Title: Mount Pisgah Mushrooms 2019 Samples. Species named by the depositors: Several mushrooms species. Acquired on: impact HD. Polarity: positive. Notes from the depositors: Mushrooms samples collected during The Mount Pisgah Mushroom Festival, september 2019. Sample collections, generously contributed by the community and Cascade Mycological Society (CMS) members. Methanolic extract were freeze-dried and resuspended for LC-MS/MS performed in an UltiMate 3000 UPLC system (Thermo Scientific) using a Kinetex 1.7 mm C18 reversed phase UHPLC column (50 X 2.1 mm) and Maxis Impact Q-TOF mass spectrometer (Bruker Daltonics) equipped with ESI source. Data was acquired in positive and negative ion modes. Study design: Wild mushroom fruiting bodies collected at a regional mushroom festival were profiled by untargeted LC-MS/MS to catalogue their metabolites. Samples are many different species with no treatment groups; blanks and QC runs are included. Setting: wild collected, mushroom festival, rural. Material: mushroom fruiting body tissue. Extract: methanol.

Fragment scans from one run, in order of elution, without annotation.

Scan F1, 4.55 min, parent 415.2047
**s (above 20% of base peak)** 119.0593
**m (5-20%)** 91.0248 107.0582 120.0628 135.0559
**w (below 5%)** 105.0417 108.0615 117.0433 129.0294 133.0400 136.0594 198.0726 320.1915 348.1860 349.1895

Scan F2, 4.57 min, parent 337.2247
**s (above 20% of base peak)** 335.2088 337.2246
**w (below 5%)** 81.0398 91.0253 93.0410 95.0575 105.0427 107.0576 109.0725 119.0587 121.0745 123.0914 135.0916 147.0935 157.0791 161.1078 173.1112 195.0788 201.1068 245.0540 276.2177 294.2298

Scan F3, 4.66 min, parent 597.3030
**s (above 20% of base peak)** 337.2633 338.2666
**m (5-20%)** 98.9557 154.9877 263.2224
**w (below 5%)** 81.0396 95.0567 109.0736 121.0752 123.0912 133.0759 135.0922 147.0928 161.1102 163.1264 172.9997 175.1272 245.2114 261.0227 317.0525 335.0627 339.2688

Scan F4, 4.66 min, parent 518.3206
**s (above 20% of base peak)** 104.0791 184.0532
**m (5-20%)** 124.9744 185.0563 337.2630 518.3202
**w (below 5%)** 86.0662 105.0828 157.0636 163.0900 166.0410 177.1071 205.1041 217.1043 222.1315 234.1330 246.1324 258.0945 335.2478 458.2463 500.3088 501.3109

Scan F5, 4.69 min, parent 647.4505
**s (above 20% of base peak)** 333.1932 334.1970 335.2081
**m (5-20%)** 336.2121
**w (below 5%)** 208.0426 264.1463 296.1724 331.1776 332.1774 337.2226 349.2051 350.1874 351.1915 644.4147 645.3776

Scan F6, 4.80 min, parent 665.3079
**s (above 20% of base peak)** 339.2794 340.2825
**m (5-20%)** 154.9878 229.0300
**w (below 5%)** 98.9561 121.0750 135.0926 172.9999 211.0197 231.1206 234.9600 247.0410 290.9909 309.0022 335.2099 337.2265 341.2852 349.1863 351.2053 475.2781 662.4139 663.4363

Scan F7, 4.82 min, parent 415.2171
**s (above 20% of base peak)** 93.0406 95.0567 98.9550 107.0576 119.0581 121.0744 131.0593 135.0925 145.0779 147.0926 149.1097 154.9871 158.0596 159.0960 161.1092 168.0444 173.1114 186.0559 261.2071 355.2070 373.2175
**m (5-20%)** 142.0268

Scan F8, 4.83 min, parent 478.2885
**s (above 20% of base peak)** 306.2672 337.2634 338.2666 342.2177
**m (5-20%)** 81.0390 95.0568 109.0741 154.9875 241.1067 324.2070
**w (below 5%)** 98.9560 107.0580 121.0745 123.0909 133.0767 135.0920 161.1105 263.2226 306.1932 307.2705 310.2262 314.2198

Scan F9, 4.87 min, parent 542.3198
**s (above 20% of base peak)** 104.0792 146.9585 483.2445 484.2471
**m (5-20%)** 86.0667 337.2641 542.3185
**w (below 5%)** 105.0831 173.1107 176.9715 184.0534 338.2681 359.2477 439.2164 473.1946 485.2522 502.3268 513.3640 540.2941

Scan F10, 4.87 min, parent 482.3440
**s (above 20% of base peak)** 218.1366 308.2837
**m (5-20%)** 189.1080 219.1395 342.2181 464.2764 482.3413
**w (below 5%)** 161.1101 173.1129 201.1089 203.1230 215.1245 217.1055 230.1366 244.1194 248.1513 309.2874 324.2072 343.2232 446.2629 465.2737 480.2724

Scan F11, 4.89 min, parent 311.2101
**s (above 20% of base peak)** 293.1988
**m (5-20%)** 81.0400 93.0410 95.0566 164.0863 165.0882 187.0925 193.1227 275.1863 294.2018
**w (below 5%)** 91.0256 105.0418 107.0578 109.0741 121.0387 121.0752 125.0703 131.0605 133.0765 135.0921 177.1071 192.1190

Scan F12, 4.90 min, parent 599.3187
**s (above 20% of base peak)** 339.2792 340.2825
**m (5-20%)** 154.9878 265.2379
**w (below 5%)** 95.0570 97.0731 98.9556 107.0576 109.0737 111.0893 121.0756 135.0923 149.1100 172.9999 247.2269 261.0220 266.2418 317.0502 335.0638 341.2856 427.2998 597.3353

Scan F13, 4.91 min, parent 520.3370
**s (above 20% of base peak)** 104.0791 184.0534
**m (5-20%)** 86.0662 124.9741 185.0566 520.3373
**w (below 5%)** 105.0831 161.1113 166.0409 201.1098 203.1243 219.1207 231.1210 248.1134 258.0961 337.2636 339.2804 502.3260 503.3286

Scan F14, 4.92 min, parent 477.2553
**s (above 20% of base peak)** 181.0768 209.0735 284.1518 302.1641 399.2195
**m (5-20%)** 70.0339 125.0450 153.0792 173.1110 182.0792 199.0911 201.1087 203.1243 217.1039 219.1204 229.1054 285.1557 303.1638 381.2085 427.2160
**w (below 5%)** 161.1098 274.1666

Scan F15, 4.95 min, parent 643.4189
**s (above 20% of base peak)** 333.1933 334.1965
**m (5-20%)** 335.2082
**w (below 5%)** 331.1773 336.2114

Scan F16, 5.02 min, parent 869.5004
**s (above 20% of base peak)** 154.9878 263.2226 337.2639 338.2672
**m (5-20%)** 98.9559 172.9999 245.2110 264.2262 417.2334
**w (below 5%)** 95.0564 109.0739 123.0914 137.1083 149.1090 151.1254 161.1101 163.1265 165.1420 175.1277 246.2147 339.2701 418.2368

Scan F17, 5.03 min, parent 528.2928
**s (above 20% of base peak)** 201.1079 203.1250 229.1058 246.1342 289.1284 525.2797 526.2831 528.2967
**m (5-20%)** 123.0903 159.0947 173.1110 175.1277 185.1127 217.1039 218.1355 219.1211 228.1223 230.1376 231.1211 259.1155 512.2946 526.3492

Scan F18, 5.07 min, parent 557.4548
**s (above 20% of base peak)** 557.4550
**m (5-20%)** 105.0417 109.0743 119.0595 123.0916 133.0766 145.0782 147.0926 159.0952 161.1106 173.1118 175.1271 187.1281 189.1443 201.1084 279.2176 303.2199 317.2365 521.4323 539.4418 555.2912 555.3353

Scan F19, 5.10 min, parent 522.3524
**s (above 20% of base peak)** 104.0793 184.0534 522.3530
**m (5-20%)** 185.0567 504.3414
**w (below 5%)** 86.0667 105.0827 124.9743 166.0413 258.0953 339.2792 505.3448

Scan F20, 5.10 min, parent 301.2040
**s (above 20% of base peak)** 259.1541 301.2039
**m (5-20%)** 93.0412 95.0578 119.0595 123.0903 133.0766 145.0776 149.0746 163.0539 171.0591 173.0757 173.1103 187.0904 189.1060 199.1297 205.1027 213.1092 215.0893 241.1425 260.1591 276.2179

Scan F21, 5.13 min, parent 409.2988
**s (above 20% of base peak)** 130.0246 147.0533
**m (5-20%)** 84.0140 95.0571 118.0603 129.0411 131.0288 135.0920 157.0785 173.1118 179.1228 195.0963 209.1152 247.0926 249.1492 277.2033 373.2807 389.2758 391.2913 392.2974 409.3049
**w (below 5%)** 83.0291

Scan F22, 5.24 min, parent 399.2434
**s (above 20% of base peak)** 256.1762 257.1799 396.3030 397.3059
**m (5-20%)** 95.0571 140.0832 154.1000 158.0946 168.0810 172.1125 210.1677 226.1634 227.1672 228.1790 229.1807 238.1646 239.1663 379.2944
**w (below 5%)** 152.0847 200.1090 311.2298 378.2901

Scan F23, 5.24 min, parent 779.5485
**s (above 20% of base peak)** 317.1976 465.2930 483.3033 485.3194 486.3235
**m (5-20%)** 277.2037 318.2010 466.2951 482.2898 484.3051 486.2810 487.2892 487.3304
**w (below 5%)** 184.0528 319.2067 467.3020 481.2895 488.2411 488.2774 488.3369 489.2606 490.2569

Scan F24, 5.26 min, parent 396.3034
**s (above 20% of base peak)** 256.1758 362.2024 396.3028
**m (5-20%)** 140.0833 154.0999 158.0948 172.1120 197.1135 210.1676 226.1627 228.1792 238.1640 257.1793 310.2256 363.2058
**w (below 5%)** 95.0564 152.0839 182.0958 198.1135 200.1086 292.2146 378.2921

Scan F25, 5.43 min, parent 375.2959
**s (above 20% of base peak)** 157.0787 195.0978 209.1141 223.1310 235.1322 249.1484 250.1559 251.1634 375.2961
**m (5-20%)** 69.0379 183.0966 193.0818 196.1038 197.1129 207.0987 208.1059 210.1194 211.1302 221.1147 222.1223 234.1237 236.1366

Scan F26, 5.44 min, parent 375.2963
**s (above 20% of base peak)** 157.0787 195.0978 209.1142 223.1307 235.1318 236.1361 249.1487 250.1554 251.1629 375.2965
**m (5-20%)** 69.0375 83.0547 169.0803 181.0795 197.1125 207.0978 208.1063 210.1195 211.1294 221.1147 222.1245 234.1243

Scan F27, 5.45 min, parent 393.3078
**s (above 20% of base peak)** 95.0554 157.0787 195.0978 197.1121 208.1047 209.1153 211.1306 221.1156 223.1307 234.1243 235.1321 249.1479 250.1566 251.1627 375.2947 376.3034
**m (5-20%)** 159.0952 194.0934 207.0981 237.1462 390.2895 391.2960

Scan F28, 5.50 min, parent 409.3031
**s (above 20% of base peak)** 131.0601 133.0765 145.0785 155.0618 157.0786 159.0934 169.0797 171.0955 183.0965 185.1128 195.0975 197.1132 211.1293 223.1305 235.1322 237.1470 238.1549 239.1614 270.1906 363.2977 391.2918 409.3020

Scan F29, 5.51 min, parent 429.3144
**s (above 20% of base peak)** 86.0667 95.0566 105.0426 107.0575 119.0591 121.0762 133.0770 145.0778 147.0925 159.0944 161.1102 173.0728 183.0966 185.1133 187.0917 195.0948 197.1123 239.1644 267.1611 391.2883 409.3014 429.3120

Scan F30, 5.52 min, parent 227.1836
**s (above 20% of base peak)** 69.0379 79.0234 81.0403 83.0548 91.0250 93.0408 95.0579 97.0364 97.0716 107.0582 109.0731 111.0535 121.0745 135.0925 149.1101 191.1586
**m (5-20%)** 105.0430 111.0888 125.0708 131.0594 143.0622 145.0417

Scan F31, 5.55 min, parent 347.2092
**s (above 20% of base peak)** 331.2654 347.2095
**m (5-20%)** 123.0672 303.2664
**w (below 5%)** 81.0395 85.0357 119.0606 121.0385 123.0173 133.0774 145.0793 147.0536 147.0950 149.1096 166.0746 189.1086 207.0921 220.1809 221.1807 234.1125 319.2167 330.1492

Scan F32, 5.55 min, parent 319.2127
**s (above 20% of base peak)** 109.0741 133.0756 147.0943 317.2004 319.2123
**m (5-20%)** 81.0393 93.0414 95.0559 105.0417 107.0591 121.0750 123.0915 141.1019 142.1060 149.0733 159.0953 175.0911 175.1288 193.1017 231.1230 271.1925 301.2004

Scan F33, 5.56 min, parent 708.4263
**s (above 20% of base peak)** 256.1545 274.1663 275.1703 337.2632
**m (5-20%)** 257.1591 278.1615 292.1777 321.2287
**w (below 5%)** 148.0375 254.1385 272.1513 276.1751 293.1820 319.2140 322.2349 338.2670 384.2098 677.4020 688.4033 705.4161 705.4934 706.4915

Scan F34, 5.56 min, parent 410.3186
**s (above 20% of base peak)** 121.0750 204.1196 270.1917 271.1944 390.2340 392.2506 408.2456 410.3179
**m (5-20%)** 95.0564 107.0572 131.0595 133.0769 157.0790 161.1088 173.1119 183.0961 195.0982 200.1057 228.1244 252.1790 296.1896 310.2251

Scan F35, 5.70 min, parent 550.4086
**s (above 20% of base peak)** 360.2449 378.2558 518.3812 519.3849
**m (5-20%)** 163.1264 173.1118 180.0815 198.0938 273.1319 287.1130 301.1292 302.1362 310.2263 348.2435 361.2477 379.2584 500.3702 520.3873
**w (below 5%)** 137.1083 191.1237 342.2327 501.3743

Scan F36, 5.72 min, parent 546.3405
**s (above 20% of base peak)** 360.2444 378.2553 518.3812
**m (5-20%)** 163.1264 173.1122 180.0814 198.0938 224.1103 233.1365 310.2256 342.2331 348.2455 379.2602 500.3727 519.3843
**w (below 5%)** 107.0582 147.0940 149.1096 175.1270 201.1092 203.1252 543.3644

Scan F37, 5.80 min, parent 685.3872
**s (above 20% of base peak)** 254.1383 256.1552 272.1506 311.0909 331.2137 332.1891 333.1910 350.2026 351.2042 374.2943 435.2206 436.2264 682.4184 683.4365
**m (5-20%)** 173.1100 274.1661 277.2032 312.0943 337.2637 378.2936 433.2318 683.3727

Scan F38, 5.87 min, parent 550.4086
**s (above 20% of base peak)** 180.0814 360.2436 378.2555 379.2579 518.3802 519.3828 520.3942
**m (5-20%)** 147.0933 163.1264 173.1116 191.1244 198.0933 310.2249 342.2323 348.2413 361.2484 500.3707 521.3986
**w (below 5%)** 137.1082 188.1082 226.1276 501.3727

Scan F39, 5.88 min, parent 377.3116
**s (above 20% of base peak)** 157.0788 159.0943 377.3118
**m (5-20%)** 107.0580 142.0537 149.1094 158.0821 160.0984 171.0955 183.0962 197.1133 211.1302 237.1476 251.1636 252.1712 253.1785
**w (below 5%)** 69.0372 93.0405 95.0561 121.0750 155.0634 199.1293

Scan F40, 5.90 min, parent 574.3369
**s (above 20% of base peak)** 123.0907 162.0692 173.1115 201.1092 218.1366 219.1193 228.1220 229.1049 231.1205 246.1321 247.1181 260.1495 272.1871 274.2017 278.1621 464.2743 508.3403 536.3337 554.3444 556.3363 571.3623 572.3605

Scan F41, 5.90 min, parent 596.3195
**s (above 20% of base peak)** 271.1164 289.1284 349.2252 486.2583 487.2597 550.3492 594.3398 596.3207
**m (5-20%)** 195.0794 201.1077 231.1205 248.0732 272.1206 290.1326 317.1960 330.1582 335.2098 350.2291 551.3510 552.3618 593.3413 593.4027

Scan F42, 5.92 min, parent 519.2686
**s (above 20% of base peak)** 255.1208 519.2684
**m (5-20%)** 180.0812 243.1200 256.1234 287.1117 360.2437
**w (below 5%)** 173.1131 184.0522 189.1079 198.0932 199.0959 244.1220 257.1267 269.1014 273.1304 288.1154 289.1270 342.2326 361.2480 378.2549 500.3692

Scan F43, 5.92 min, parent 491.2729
**s (above 20% of base peak)** 271.1163
**m (5-20%)** 243.1210 272.1198 491.2739
**w (below 5%)** 109.0732 133.0790 244.1192 273.1214 282.1337 289.1266 321.1720 341.1939 449.3017 450.2998 456.2542 489.2953 489.3712

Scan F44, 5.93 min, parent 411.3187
**s (above 20% of base peak)** 95.0567 145.0776 157.0792 169.0797 173.0763 183.0948 185.1128 195.0970 197.1125 199.1285 204.1213 209.1133 223.1306 237.1466 238.1541 239.1610 255.1612 267.1592 363.2964 391.2907 392.2488 409.3013

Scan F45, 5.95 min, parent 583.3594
**s (above 20% of base peak)** 287.1131 305.1239
**m (5-20%)** 243.1178 306.1277 335.2086 581.3431 583.3585
**w (below 5%)** 173.1109 198.0551 219.1202 229.1046 231.1201 261.1326 269.1001 286.1665 307.1317 328.2161 332.1792 333.1904 350.1850 521.3584 537.3550

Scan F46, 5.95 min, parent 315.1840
**s (above 20% of base peak)** 109.0728 149.0730 157.0438 171.0582 185.0754 211.0942 212.1004 213.1099 239.1281 254.1517 255.1219 255.1585 313.2641
**m (5-20%)** 81.0408 95.0562 133.0770 175.0916 187.0914 197.0772 256.1614 269.1758 315.1827

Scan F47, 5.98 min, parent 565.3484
**s (above 20% of base peak)** 271.1166 565.3483
**m (5-20%)** 272.1202 287.1123 289.1282 317.1969 563.3334
**w (below 5%)** 231.1207 273.1253 288.1155 290.1328 315.1821 318.2013 319.2100 562.4885

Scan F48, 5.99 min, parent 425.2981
**s (above 20% of base peak)** 120.0547 166.0651
**m (5-20%)** 95.0566 103.0260 145.0767 425.2960
**w (below 5%)** 83.0560 93.0407 121.0585 131.0255 133.0766 149.0363 157.0788 161.1090 195.0967 197.1136 199.1289 201.1082 213.1091 239.1273 255.1604 423.2800

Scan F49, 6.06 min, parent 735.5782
**s (above 20% of base peak)** 379.2733 380.2777
**w (below 5%)** 236.1320 337.2621 381.2791 474.3735 475.3784 498.3780 499.3741 599.5013 733.4703

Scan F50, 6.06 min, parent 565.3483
**s (above 20% of base peak)** 271.1166 287.1121 565.3477
**m (5-20%)** 272.1200 289.1271 317.1968 563.3329
**w (below 5%)** 109.0742 123.0899 201.1093 213.1295 219.1193 231.1211 247.1180 288.1166 311.2807 315.1794 318.2002 319.2121 335.2105 368.3456 467.3663

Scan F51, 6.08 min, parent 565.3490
**s (above 20% of base peak)** 271.1165 565.3488
**m (5-20%)** 272.1203 287.1123 289.1281 317.1971 318.1989 563.3351
**w (below 5%)** 109.0739 163.0878 201.1076 213.1305 229.1057 247.1192 273.1230 274.1667 288.1157 315.1796 319.2102 368.3423 467.3682 562.3972

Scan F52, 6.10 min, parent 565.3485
**s (above 20% of base peak)** 271.1165 565.3479
**m (5-20%)** 272.1196 287.1117 289.1276 317.1971
**w (below 5%)** 231.1190 273.1242 288.1182 290.1295 315.1826 318.2007 319.2148 562.3896 563.3340

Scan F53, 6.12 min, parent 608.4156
**s (above 20% of base peak)** 180.0815 198.0933 219.1203 277.2041 312.2412 328.2164 370.2289 380.2131 398.2251 416.2357 448.2625 449.2670 590.4009 608.4167
**m (5-20%)** 173.1105 231.1196 388.2392 399.2309 417.2370 430.2551 434.2450 606.4736

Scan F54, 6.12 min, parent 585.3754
**s (above 20% of base peak)** 203.1259 287.1140 305.1241 582.3230 583.3601 585.3732
**m (5-20%)** 125.0715 201.1092 208.0392 213.1098 227.1246 231.1207 233.1412 271.1190 277.2028 293.0977 295.2153 304.1809 306.1257 317.1994 332.1812 582.3781

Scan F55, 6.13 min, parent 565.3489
**s (above 20% of base peak)** 271.1165 317.1972 565.3479
**m (5-20%)** 272.1196 287.1126
**w (below 5%)** 132.0748 163.1271 201.1083 203.1251 231.1186 273.1237 288.1171 289.1276 314.1995 318.2023 465.2569 563.3629

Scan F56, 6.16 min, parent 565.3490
**s (above 20% of base peak)** 271.1166 272.1196 317.1967 565.3478
**m (5-20%)** 287.1119 318.2021
**w (below 5%)** 161.1102 173.1085 175.1278 201.1094 203.1245 219.1197 221.1422 229.1049 231.1216 247.1161 273.1262 289.1256 465.2577 535.3001 562.3341 563.3282

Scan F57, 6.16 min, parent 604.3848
**s (above 20% of base peak)** 217.1042 235.1163 320.2110 321.2145
**m (5-20%)** 147.0219 161.1104 165.0325 179.0497 189.1085 218.1078 236.1134 249.1328 302.2002 568.3634
**w (below 5%)** 95.0567 171.0949 175.0916 210.0948 322.2166 381.2289 601.3792 602.3811

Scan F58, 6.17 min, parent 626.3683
**s (above 20% of base peak)** 248.0740 271.1165 317.1990 360.2065 623.0314 624.0325 626.3657
**m (5-20%)** 249.0780 277.2012 289.1297 332.1782 333.1844 335.2087 361.2083 375.2428 541.0070 623.3903 624.3685
**w (below 5%)** 272.1188 318.2038 328.2173 453.3391

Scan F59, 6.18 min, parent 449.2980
**s (above 20% of base peak)** 447.2800 449.2974
**m (5-20%)** 105.0431 124.0116 135.0935 173.1118 215.1240 301.2037 337.2661 433.2679
**w (below 5%)** 121.0406 149.0741 161.1089 187.1288 189.1423 213.1471 233.1742 253.1779 285.2152 299.1852 342.2703 446.3155

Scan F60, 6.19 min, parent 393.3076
**s (above 20% of base peak)** 83.0555 95.0565 157.0783 183.0961 194.0887 195.0984 197.1138 208.1047 209.1150 211.1293 213.1113 221.1146 223.1315 227.1258 235.1312 236.1362 239.1303 241.1436 242.1475 249.1476 267.1592 375.2959

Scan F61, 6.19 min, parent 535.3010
**s (above 20% of base peak)** 535.3010
**m (5-20%)** 503.2717 533.2838
**w (below 5%)** 95.0571 133.0771 135.0936 173.1098 175.1265 203.1233 241.1038 255.1192 271.1140 282.2663 284.9960 315.1829 355.0580 504.2758 514.3852 515.3902 532.3304 532.3978 533.4001

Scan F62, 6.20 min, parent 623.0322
**s (above 20% of base peak)** 271.1163 477.9848 540.0041 623.0325
**m (5-20%)** 272.1198 331.9442 351.9508 375.2416 393.9651 413.9680 415.9663 455.9821 457.9771 475.9892 541.0056 558.0158 621.4067
**w (below 5%)** 289.9302 301.2049 302.2058 333.9409 621.4410

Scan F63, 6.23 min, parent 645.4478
**s (above 20% of base peak)** 173.1119 191.1224 201.1086 219.1200 304.2159 332.2116 350.2237 365.1977 382.1871 642.4218 643.4313 645.4410
**m (5-20%)** 130.0231 203.1240 231.1215 261.2064 262.1281 277.2028 317.1960 319.1950 351.2303 366.2011
